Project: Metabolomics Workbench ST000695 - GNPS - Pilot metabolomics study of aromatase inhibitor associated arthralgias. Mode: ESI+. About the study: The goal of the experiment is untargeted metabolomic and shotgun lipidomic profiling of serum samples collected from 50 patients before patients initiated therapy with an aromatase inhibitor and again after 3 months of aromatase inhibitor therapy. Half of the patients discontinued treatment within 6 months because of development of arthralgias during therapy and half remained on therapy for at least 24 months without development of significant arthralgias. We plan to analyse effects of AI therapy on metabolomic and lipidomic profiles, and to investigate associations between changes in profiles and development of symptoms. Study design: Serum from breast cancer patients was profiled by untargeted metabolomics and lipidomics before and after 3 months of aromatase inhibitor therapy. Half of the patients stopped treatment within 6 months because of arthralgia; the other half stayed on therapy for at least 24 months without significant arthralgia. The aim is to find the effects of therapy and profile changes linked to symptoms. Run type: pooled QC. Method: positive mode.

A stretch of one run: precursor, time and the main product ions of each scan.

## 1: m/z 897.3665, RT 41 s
<masses>453.167 483.167 897.371</masses>
<heights>1.00 0.63 0.14</heights>

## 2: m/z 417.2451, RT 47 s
<masses>119.086 120.089 121.092 135.080 136.084 133.065 107.085 283.141 91.055 186.099 134.068</masses>
<heights>1.00 0.62 0.18 0.10 0.08 0.04 0.04 0.04 0.04 0.03 0.03</heights>

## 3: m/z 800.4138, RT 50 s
<masses>415.211 369.182 432.237 386.209 800.409 313.120 119.086 281.138</masses>
<heights>1.00 0.57 0.28 0.25 0.18 0.14 0.10 0.07</heights>

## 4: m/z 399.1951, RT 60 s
<masses>343.131 399.195 287.069 119.085 227.044 299.161 283.108 338.965 83.050 235.144 175.058 175.015</masses>
<heights>1.00 0.74 0.27 0.21 0.15 0.08 0.07 0.07 0.06 0.04 0.03 0.03</heights>

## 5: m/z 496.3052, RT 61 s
<masses>496.307 100.114 263.130 479.386 436.167 397.200 283.172 197.192 437.199 119.088 479.357 101.059 196.041 184.074 195.035 437.184 230.247 443.358</masses>
<heights>1.00 0.18 0.09 0.07 0.07 0.07 0.07 0.06 0.06 0.04 0.04 0.03 0.03 0.03 0.02 0.02 0.02 0.02</heights>

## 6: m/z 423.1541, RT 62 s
<masses>423.157 406.165 350.104 349.093 294.036 175.014 363.206 195.035 346.017 85.029 363.117 361.197 346.037 302.998 228.054 293.042 119.028</masses>
<heights>1.00 0.13 0.10 0.03 0.03 0.02 0.02 0.01 0.01 0.01 0.01 0.01 0.01 0.01 0.01 0.01 0.01</heights>

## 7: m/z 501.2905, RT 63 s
<masses>501.293 59.063 441.131 483.272 195.034 419.198 119.085 440.953 95.091 484.366 456.270 445.145 415.210 175.130 297.133 480.553 456.310 419.219</masses>
<heights>1.00 0.11 0.05 0.04 0.03 0.03 0.03 0.02 0.02 0.02 0.01 0.01 0.01 0.01 0.01 0.01 0.01 0.01</heights>

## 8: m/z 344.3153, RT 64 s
<masses>327.078 215.027 251.049 327.203 233.032 152.061 153.070 309.235 157.102 285.900 309.212 229.097 98.984</masses>
<heights>1.00 0.13 0.09 0.08 0.07 0.06 0.06 0.06 0.05 0.04 0.04 0.03 0.03</heights>

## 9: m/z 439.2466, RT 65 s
<masses>439.247 119.086 261.117 133.066 421.340 403.315 386.320 368.298 59.064 214.958 195.037 240.153 422.361 421.367 353.243 404.241 385.311 239.144</masses>
<heights>1.00 0.66 0.30 0.19 0.15 0.13 0.09 0.09 0.09 0.08 0.08 0.07 0.07 0.07 0.07 0.07 0.07 0.05</heights>

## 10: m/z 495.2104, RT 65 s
<masses>495.214 184.072 185.077 435.178 361.101 116.970 301.205 477.320 442.334 195.031 217.017 460.358 436.204 435.040</masses>
<heights>1.00 0.25 0.10 0.03 0.01 0.01 0.01 0.01 0.01 0.01 0.01 0.01 0.01 0.01</heights>

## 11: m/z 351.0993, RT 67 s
<masses>277.090 319.231 233.060 193.062 316.208 280.200 259.073 233.896 233.088</masses>
<heights>1.00 0.33 0.24 0.23 0.22 0.16 0.15 0.09 0.05</heights>

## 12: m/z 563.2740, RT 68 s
<masses>563.273 195.036 116.965 59.061 57.079 503.295 134.975</masses>
<heights>1.00 0.41 0.19 0.09 0.03 0.03 0.01</heights>

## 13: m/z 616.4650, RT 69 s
<masses>616.460 557.163 599.434 498.149 459.280 556.267 177.111 133.086 556.341 274.276 89.061 229.214 614.199 273.237</masses>
<heights>1.00 0.47 0.13 0.09 0.09 0.04 0.04 0.03 0.03 0.03 0.03 0.02 0.02 0.02</heights>

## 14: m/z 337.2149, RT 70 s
<masses>59.063 337.211 133.065 277.020 279.100 277.058 256.961 105.068 234.975 198.961</masses>
<heights>1.00 0.82 0.14 0.11 0.06 0.06 0.06 0.05 0.04 0.04</heights>

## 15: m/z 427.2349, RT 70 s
<masses>427.236 59.063 410.275 410.297 367.171 324.327</masses>
<heights>1.00 0.39 0.08 0.05 0.01 0.01</heights>

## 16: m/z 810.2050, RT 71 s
<masses>616.176 810.203 397.201 263.130 414.227</masses>
<heights>1.00 0.82 0.68 0.05 0.03</heights>

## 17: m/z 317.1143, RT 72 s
<masses>317.115 300.261 256.962 282.256 264.241 136.932 300.221 246.228 196.920 236.244 282.238 196.961 196.951 281.260 95.087 212.243 194.960 166.168</masses>
<heights>1.00 0.24 0.15 0.11 0.06 0.05 0.05 0.05 0.05 0.04 0.03 0.02 0.02 0.01 0.01 0.01 0.01 0.01</heights>

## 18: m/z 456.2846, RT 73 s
<masses>456.287 156.140 59.064 398.237 439.345 98.101 403.324 439.371 397.204 223.167 98.094 295.190 421.338 60.067 138.132 439.254 251.194</masses>
<heights>1.00 0.25 0.14 0.03 0.03 0.03 0.03 0.03 0.02 0.02 0.02 0.01 0.01 0.01 0.01 0.01 0.01</heights>

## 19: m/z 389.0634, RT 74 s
<masses>195.036 116.968 371.054 389.063 152.989 134.979 329.021</masses>
<heights>1.00 0.33 0.27 0.12 0.05 0.04 0.04</heights>

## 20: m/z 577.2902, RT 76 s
<masses>577.289 195.036 59.063 419.188 560.387 181.027 456.934 277.213 517.109 535.151 133.089 116.973</masses>
<heights>1.00 0.12 0.09 0.07 0.05 0.03 0.02 0.01 0.01 0.01 0.01 0.01</heights>

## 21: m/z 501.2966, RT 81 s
<masses>501.298 59.064 456.239</masses>
<heights>1.00 0.36 0.01</heights>

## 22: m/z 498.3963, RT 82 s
<masses>498.404 327.206 133.085 481.377 177.111 372.966 89.060 221.138 481.412 481.296 445.344 437.191</masses>
<heights>1.00 0.39 0.12 0.10 0.08 0.06 0.06 0.04 0.03 0.02 0.02 0.02</heights>

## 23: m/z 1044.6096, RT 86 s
<masses>542.322 543.327 520.341 558.288 567.323 526.350 544.344 566.327 614.184 905.408 524.275 521.345 566.302 104.107 184.072 504.293 602.342 582.301</masses>
<heights>1.00 0.93 0.89 0.41 0.33 0.17 0.17 0.13 0.12 0.11 0.11 0.11 0.10 0.10 0.09 0.09 0.09 0.09</heights>

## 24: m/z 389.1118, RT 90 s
<masses>195.037 116.969 371.053 207.032 281.052 223.065 297.085 225.042</masses>
<heights>1.00 0.29 0.18 0.09 0.09 0.08 0.05 0.03</heights>

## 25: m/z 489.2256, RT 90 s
<masses>489.228 59.063 105.072 392.341 119.084 195.034 418.373 416.214 249.110 119.046 472.398 237.086 100.109 472.262 431.178 133.061</masses>
<heights>1.00 0.22 0.08 0.05 0.04 0.04 0.04 0.03 0.03 0.02 0.02 0.02 0.02 0.01 0.01 0.01</heights>

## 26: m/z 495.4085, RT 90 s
<masses>454.161 184.073 217.016 495.412 477.320 267.161 453.170 453.151 477.403 195.035 459.378 435.163 185.073 461.103 441.376 374.988 105.111 59.064</masses>
<heights>1.00 0.93 0.57 0.42 0.33 0.31 0.28 0.23 0.20 0.17 0.13 0.10 0.10 0.10 0.09 0.05 0.05 0.05</heights>

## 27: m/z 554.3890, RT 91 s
<masses>496.340 184.073 554.394</masses>
<heights>1.00 0.47 0.12</heights>

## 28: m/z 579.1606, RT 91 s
<masses>521.344 520.337 519.327 184.073 562.274 523.099 460.255 503.334 452.163 104.108 459.236 518.326 185.076</masses>
<heights>1.00 0.27 0.23 0.12 0.09 0.08 0.07 0.05 0.05 0.05 0.04 0.03 0.03</heights>

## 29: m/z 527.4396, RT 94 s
<masses>527.441 59.064 386.276 510.364 104.109 328.196 327.200 468.279 467.151 195.030 113.093 89.061 509.280 219.168 478.336 328.217 133.095 313.278</masses>
<heights>1.00 0.23 0.04 0.03 0.03 0.02 0.02 0.02 0.02 0.01 0.01 0.01 0.01 0.01 0.01 0.01 0.01 0.01</heights>

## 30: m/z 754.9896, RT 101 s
<masses>518.321 496.340 754.991 459.247 184.074 478.333 104.107</masses>
<heights>1.00 0.84 0.44 0.20 0.08 0.07 0.06</heights>

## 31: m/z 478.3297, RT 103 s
<masses>478.330 461.187 405.124 321.029 433.157 419.256 377.089 349.064 436.172 223.052 86.096 163.016 229.009 147.021 335.185</masses>
<heights>1.00 0.42 0.13 0.07 0.06 0.06 0.05 0.03 0.03 0.02 0.02 0.02 0.02 0.02 0.01</heights>

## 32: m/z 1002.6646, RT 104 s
<masses>1002.657 991.671 496.341 518.318 534.292 478.324 459.241 510.357 992.647 497.336 910.541 754.997 754.976 104.108</masses>
<heights>1.00 0.21 0.11 0.06 0.04 0.01 0.01 0.01 0.01 0.01 0.01 0.01 0.01 0.01</heights>

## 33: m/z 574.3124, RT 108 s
<masses>557.294 574.316 119.086 421.203 423.220 539.276 271.138 289.145 184.073 133.064</masses>
<heights>1.00 0.38 0.33 0.23 0.16 0.07 0.06 0.05 0.04 0.03</heights>

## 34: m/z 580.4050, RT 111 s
<masses>522.356 580.409 184.074 504.345</masses>
<heights>1.00 0.12 0.11 0.06</heights>

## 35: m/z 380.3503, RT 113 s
<masses>195.123 363.312 89.061 133.086 177.112 151.097 320.199</masses>
<heights>1.00 0.63 0.20 0.19 0.05 0.04 0.04</heights>

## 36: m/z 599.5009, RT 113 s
<masses>319.196 599.495 337.204 59.063 582.247 237.081</masses>
<heights>1.00 0.70 0.15 0.12 0.05 0.04</heights>

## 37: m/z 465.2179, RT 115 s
<masses>235.148 331.148 220.125 237.165 281.107 313.137 223.151 465.220 119.087 225.064 197.073 222.138 145.100 299.117 131.085 299.129 165.047 236.155</masses>
<heights>1.00 0.57 0.45 0.29 0.15 0.14 0.13 0.12 0.08 0.07 0.07 0.06 0.06 0.05 0.05 0.04 0.04 0.03</heights>

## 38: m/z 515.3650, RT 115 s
<masses>515.369 459.152 195.033 235.127 321.244 498.421 458.157 235.076 498.318 59.063 457.269 327.282 444.395 326.287 480.367 455.214 100.113 104.109</masses>
<heights>1.00 0.20 0.10 0.08 0.07 0.07 0.06 0.06 0.05 0.05 0.04 0.04 0.03 0.03 0.03 0.03 0.02 0.02</heights>

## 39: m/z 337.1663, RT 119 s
<masses>337.167 170.995 151.096 320.289 185.010 319.192 225.043 156.980 335.151 239.057 152.100 122.975 89.062 182.995 211.028 153.020 279.092 199.025</masses>
<heights>1.00 0.17 0.16 0.13 0.11 0.10 0.10 0.10 0.07 0.07 0.07 0.06 0.06 0.05 0.05 0.05 0.04 0.04</heights>

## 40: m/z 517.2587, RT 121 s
<masses>517.259 119.085 458.307 500.300 464.362 133.064 458.277 217.009 414.272 59.063 502.322 396.919 104.110 263.124 328.292 119.046 227.092 500.158</masses>
<heights>1.00 0.39 0.23 0.22 0.10 0.10 0.09 0.07 0.07 0.07 0.06 0.06 0.04 0.04 0.04 0.03 0.03 0.03</heights>

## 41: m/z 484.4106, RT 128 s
<masses>484.410 285.180 284.180 467.384 283.174 133.086 89.061 467.131 134.090 177.113 178.116 467.324 179.120 90.065 225.062 283.050 135.092 466.369</masses>
<heights>1.00 0.26 0.25 0.17 0.13 0.07 0.06 0.03 0.03 0.03 0.03 0.02 0.02 0.02 0.01 0.01 0.01 0.01</heights>

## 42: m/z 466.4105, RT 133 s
<masses>466.408 431.352 403.355 239.148 413.336 449.368 133.089 449.356 406.180 294.309 389.342 385.347 279.235 319.266 291.237 421.349 195.123 223.181</masses>
<heights>1.00 0.29 0.19 0.18 0.18 0.09 0.07 0.07 0.05 0.04 0.03 0.03 0.03 0.02 0.02 0.02 0.02 0.02</heights>

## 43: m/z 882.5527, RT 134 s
<masses>394.354 377.327 195.123</masses>
<heights>1.00 0.63 0.35</heights>

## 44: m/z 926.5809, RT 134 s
<masses>438.378 421.354 239.150 394.350 395.357 377.327 195.123 531.277 378.330 396.361</masses>
<heights>1.00 0.24 0.20 0.08 0.07 0.05 0.05 0.05 0.04 0.04</heights>

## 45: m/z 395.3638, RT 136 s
<masses>195.123 378.331 196.126 313.167 133.086 89.061 354.195 134.089 331.178 177.112 170.995 372.205 178.113 173.011 151.097 90.063 158.993 195.065</masses>
<heights>1.00 0.97 0.67 0.38 0.20 0.19 0.18 0.08 0.06 0.06 0.05 0.05 0.05 0.04 0.04 0.04 0.03 0.03</heights>

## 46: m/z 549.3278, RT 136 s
<masses>532.277 119.086 120.089 398.204 263.128 133.064 264.132 412.181 397.201 489.222</masses>
<heights>1.00 0.34 0.13 0.10 0.07 0.06 0.06 0.05 0.04 0.04</heights>

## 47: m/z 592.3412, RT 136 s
<masses>592.335 557.455 495.076 575.465 295.194 531.276 539.442 339.249 551.432 551.134 59.063 551.415 479.042 574.454 461.356 313.204 536.114 279.230</masses>
<heights>1.00 0.46 0.28 0.27 0.14 0.10 0.08 0.07 0.07 0.06 0.06 0.06 0.06 0.05 0.05 0.05 0.04 0.04</heights>

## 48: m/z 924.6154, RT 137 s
<masses>394.353 377.326 195.122 531.270 546.350 548.299 411.047 847.607</masses>
<heights>1.00 0.62 0.29 0.05 0.04 0.03 0.03 0.03</heights>

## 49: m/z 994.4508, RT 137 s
<masses>489.217 994.459 433.155 506.246 865.299 921.355 546.345 377.104 377.084 506.216</masses>
<heights>1.00 0.36 0.35 0.27 0.19 0.10 0.07 0.07 0.06 0.04</heights>

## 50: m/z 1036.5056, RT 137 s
<masses>531.275 548.298 1036.510 397.202 411.179 489.218</masses>
<heights>1.00 0.36 0.28 0.05 0.03 0.03</heights>

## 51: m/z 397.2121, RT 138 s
<masses>315.161 296.196 356.189 158.975 149.023 119.085 187.003 175.006 380.214 295.191 172.991 314.211 333.177 380.330 150.028 374.215 160.991 313.207</masses>
<heights>1.00 0.75 0.39 0.28 0.27 0.21 0.20 0.19 0.17 0.16 0.16 0.15 0.14 0.13 0.10 0.10 0.09 0.08</heights>

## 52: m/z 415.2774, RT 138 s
<masses>295.195 415.279 313.206 355.216 119.087 373.227</masses>
<heights>1.00 0.60 0.24 0.21 0.04 0.03</heights>

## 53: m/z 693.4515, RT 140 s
<masses>693.450 633.436 573.415 377.200 651.446 591.421 633.175 573.258 691.272</masses>
<heights>1.00 0.21 0.13 0.03 0.02 0.01 0.01 0.01 0.01</heights>

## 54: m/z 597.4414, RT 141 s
<masses>597.445 579.495 561.482 562.494 477.251 195.040 263.248 544.478 59.066 415.356 403.362 495.328 437.354 419.351 544.501 525.483 291.256 279.232</masses>
<heights>1.00 0.22 0.11 0.04 0.03 0.03 0.02 0.02 0.02 0.01 0.01 0.01 0.01 0.01 0.01 0.01 0.01 0.01</heights>

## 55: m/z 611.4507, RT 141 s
<masses>295.194 551.431 576.471 594.480 313.203 558.456 279.231 280.236 404.357 355.213 594.393 540.455 558.481 392.359 403.357 278.217 356.063 277.219</masses>
<heights>1.00 0.80 0.65 0.64 0.27 0.18 0.16 0.13 0.12 0.11 0.09 0.07 0.07 0.07 0.07 0.06 0.05 0.05</heights>

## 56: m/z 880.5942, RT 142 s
<masses>531.275 548.299 350.325 333.303 397.200 151.097 880.603 820.569 411.179 818.552 119.085</masses>
<heights>1.00 0.41 0.12 0.09 0.07 0.07 0.06 0.06 0.05 0.05 0.04</heights>

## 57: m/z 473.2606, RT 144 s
<masses>473.264 59.063 195.037 279.096 295.196 355.219 237.081 217.012 311.249 413.249 311.263 313.204</masses>
<heights>1.00 0.21 0.14 0.11 0.05 0.04 0.03 0.03 0.03 0.02 0.01 0.01</heights>

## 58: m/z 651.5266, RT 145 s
<masses>651.530 184.074 59.063 195.035 185.075 649.357 633.394 591.376 606.163 579.158 593.473 487.281 547.363 488.277 649.409 649.424 554.463 395.087</masses>
<heights>1.00 0.45 0.11 0.10 0.09 0.07 0.07 0.07 0.07 0.05 0.05 0.05 0.04 0.04 0.03 0.03 0.03 0.02</heights>

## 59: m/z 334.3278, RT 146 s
<masses>133.064 302.176 148.888 105.069 292.956 91.058 293.000 289.277</masses>
<heights>1.00 0.30 0.29 0.26 0.22 0.16 0.15 0.15</heights>

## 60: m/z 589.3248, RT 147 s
<masses>589.325 59.063 531.276 587.559 506.370 548.159</masses>
<heights>1.00 0.13 0.02 0.01 0.01 0.01</heights>
